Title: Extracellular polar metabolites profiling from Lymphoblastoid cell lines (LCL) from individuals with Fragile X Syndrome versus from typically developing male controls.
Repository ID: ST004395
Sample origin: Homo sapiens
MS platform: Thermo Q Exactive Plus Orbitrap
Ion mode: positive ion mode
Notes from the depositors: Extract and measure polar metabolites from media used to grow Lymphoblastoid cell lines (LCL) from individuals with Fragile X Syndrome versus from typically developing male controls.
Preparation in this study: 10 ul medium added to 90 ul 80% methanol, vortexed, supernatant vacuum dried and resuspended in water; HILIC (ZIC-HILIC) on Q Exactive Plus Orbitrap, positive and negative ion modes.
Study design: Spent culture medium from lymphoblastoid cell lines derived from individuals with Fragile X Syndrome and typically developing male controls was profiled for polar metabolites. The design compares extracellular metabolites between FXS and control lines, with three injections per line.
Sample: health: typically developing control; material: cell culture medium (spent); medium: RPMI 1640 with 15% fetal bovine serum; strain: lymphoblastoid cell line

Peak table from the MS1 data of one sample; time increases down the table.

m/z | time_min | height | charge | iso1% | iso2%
142.052 | 15.88 | 3.1e4 | - | - | -
184.133 | 15.88 | 3.0e4 | - | - | -
531.350 | 15.88 | 2.8e4 | - | - | -
125.020 | 15.88 | 2.8e4 | - | - | -
340.267 | 15.90 | 3.8e4 | - | - | -
212.084 | 15.90 | 2.8e4 | - | - | -
167.154 | 15.90 | 2.5e4 | - | - | -
220.169 | 15.90 | 2.4e4 | - | - | -
237.163 | 15.90 | 2.2e4 | - | - | -
188.107 | 15.92 | 3.3e4 | - | - | -
148.087 | 15.92 | 2.9e4 | - | - | -
279.101 | 15.92 | 2.7e4 | - | - | -
227.200 | 15.92 | 2.6e4 | - | - | -
120.066 | 15.92 | 2.4e4 | - | - | -
186.149 | 15.95 | 3.2e4 | - | - | -
74.091 | 15.95 | 3.0e4 | - | - | -
177.112 | 15.95 | 2.4e4 | - | - | -
97.992 | 15.95 | 2.4e4 | - | - | -
163.098 | 15.97 | 2.2e4 | - | - | -
213.947 | 16.00 | 3.5e4 | - | - | -
138.102 | 16.00 | 3.3e4 | - | - | -
239.127 | 16.00 | 3.1e4 | - | - | -
201.160 | 16.00 | 2.7e4 | - | - | -
206.154 | 16.00 | 2.7e4 | - | - | -
131.165 | 16.00 | 2.7e4 | - | - | -
121.101 | 16.00 | 2.5e4 | - | - | -
280.162 | 16.02 | 3.7e4 | - | - | -
83.015 | 16.02 | 2.6e4 | - | - | -
213.148 | 16.05 | 3.8e4 | - | - | -
185.117 | 16.05 | 3.0e4 | - | - | -
223.169 | 16.05 | 2.9e4 | - | - | -
268.176 | 16.05 | 2.2e4 | - | - | -
179.118 | 16.10 | 2.4e4 | - | - | -
130.155 | 16.12 | 5.4e4 | - | - | -
131.081 | 16.12 | 3.6e4 | - | - | -
192.102 | 16.12 | 3.0e4 | - | - | -
130.166 | 16.12 | 2.6e4 | - | - | -
171.157 | 16.12 | 2.6e4 | - | - | -
255.195 | 16.12 | 2.2e4 | - | - | -
172.146 | 16.14 | 2.8e4 | - | - | -
163.033 | 16.14 | 2.4e4 | - | - | -
214.099 | 16.17 | 3.2e4 | - | - | -
184.169 | 16.17 | 2.9e4 | - | - | -
200.128 | 16.17 | 2.7e4 | - | - | -
196.064 | 16.19 | 3.1e4 | - | - | -
179.997 | 16.19 | 2.9e4 | - | - | -
123.007 | 16.19 | 2.7e4 | - | - | -
130.154 | 16.22 | 6.6e4 | - | - | -
74.100 | 16.22 | 4.6e4 | - | - | -
148.087 | 16.22 | 2.7e4 | - | - | -
212.084 | 16.22 | 2.5e4 | - | - | -
129.139 | 16.22 | 2.4e4 | - | - | -
196.154 | 16.24 | 2.9e4 | - | - | -
147.068 | 16.27 | 2.9e4 | - | - | -
113.090 | 16.27 | 2.7e4 | - | - | -
190.050 | 16.29 | 2.9e4 | - | - | -
74.117 | 16.29 | 2.0e4 | - | - | -
236.164 | 16.32 | 3.3e4 | - | - | -
167.154 | 16.32 | 2.5e4 | - | - | -
130.155 | 16.34 | 5.5e4 | - | - | -
84.064 | 16.34 | 2.6e4 | - | - | -
